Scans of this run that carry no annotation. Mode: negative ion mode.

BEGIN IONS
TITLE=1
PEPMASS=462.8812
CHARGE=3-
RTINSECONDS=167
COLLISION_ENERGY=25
112.9849 30
170.1044 14
174.9561 100
190.9292 69
215.4656 24
230.5690 15
242.9445 81
258.9214 18
301.9157 15
327.2348 17
394.9710 18
395.2228 67
920.6324 15
953.5678 14
END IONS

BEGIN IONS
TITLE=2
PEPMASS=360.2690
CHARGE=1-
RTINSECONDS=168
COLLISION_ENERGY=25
77.9442 32
118.0587 32
157.0114 89
199.0949 41
211.1218 34
215.8603 72
224.9398 100
292.9288 44
301.9120 51
END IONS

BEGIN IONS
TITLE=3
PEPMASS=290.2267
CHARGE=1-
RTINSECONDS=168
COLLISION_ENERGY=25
146.9618 22
159.9793 41
174.9563 100
175.9596 15
261.8898 10
END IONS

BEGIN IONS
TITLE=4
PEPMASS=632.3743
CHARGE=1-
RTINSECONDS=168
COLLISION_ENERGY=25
155.0817 14
171.1030 23
196.0377 19
229.1346 46
255.1154 26
273.1252 16
279.9939 13
281.2527 15
298.0020 16
301.9272 13
325.9965 47
413.2260 22
554.3995 27
564.2626 100
END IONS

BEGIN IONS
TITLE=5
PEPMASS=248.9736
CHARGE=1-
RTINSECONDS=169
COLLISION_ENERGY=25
112.9849 100
136.9096 2
136.9319 1
180.9121 14
180.9234 10
180.9734 2
220.9125 1
248.9741 89
END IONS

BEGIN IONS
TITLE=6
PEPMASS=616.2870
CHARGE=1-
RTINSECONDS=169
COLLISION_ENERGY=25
88.9347 5
112.9847 7
151.1970 5
174.9565 6
179.8842 5
196.0381 11
236.7495 5
283.2654 54
301.9336 15
351.8730 5
409.2578 7
480.3129 100
548.2910 20
END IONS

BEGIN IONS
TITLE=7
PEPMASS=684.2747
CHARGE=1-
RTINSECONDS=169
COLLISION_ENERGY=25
112.9851 24
159.0495 8
196.0380 9
201.9701 7
203.1798 8
213.7511 29
283.2657 47
301.9128 20
480.3127 100
548.2961 22
664.2374 8
END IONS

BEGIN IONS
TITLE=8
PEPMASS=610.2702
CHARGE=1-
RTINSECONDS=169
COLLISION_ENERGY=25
80.8909 9
174.9581 11
196.0380 14
279.9910 20
298.0023 47
301.9430 20
329.1111 12
406.8680 15
533.9774 14
564.2618 100
END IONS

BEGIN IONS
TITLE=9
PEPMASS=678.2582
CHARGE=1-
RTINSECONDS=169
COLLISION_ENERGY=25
103.9610 8
136.9294 8
174.9562 20
196.0368 9
291.2694 9
304.9395 10
325.9976 25
413.2249 26
564.2645 100
678.2493 12
END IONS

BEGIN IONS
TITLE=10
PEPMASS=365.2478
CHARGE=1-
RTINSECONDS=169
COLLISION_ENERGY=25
160.9763 56
166.9242 61
174.9561 100
215.0255 71
246.0055 24
301.9336 47
305.2059 25
END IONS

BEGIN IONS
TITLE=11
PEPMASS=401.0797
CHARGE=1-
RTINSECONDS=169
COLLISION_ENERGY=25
112.9849 87
180.9741 14
248.9082 12
264.9384 22
305.2423 10
313.0993 34
331.1096 100
357.0913 76
401.0797 11
END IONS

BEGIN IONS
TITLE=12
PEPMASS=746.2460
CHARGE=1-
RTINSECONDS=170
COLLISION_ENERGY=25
112.9850 66
174.9563 44
301.9196 56
304.9383 62
325.9968 40
372.9255 43
375.2295 39
540.0431 34
564.2653 100
632.2472 75
END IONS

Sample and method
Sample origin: Homo sapiens
Instrument: ABI Sciex 6600 TripleTOF
Sample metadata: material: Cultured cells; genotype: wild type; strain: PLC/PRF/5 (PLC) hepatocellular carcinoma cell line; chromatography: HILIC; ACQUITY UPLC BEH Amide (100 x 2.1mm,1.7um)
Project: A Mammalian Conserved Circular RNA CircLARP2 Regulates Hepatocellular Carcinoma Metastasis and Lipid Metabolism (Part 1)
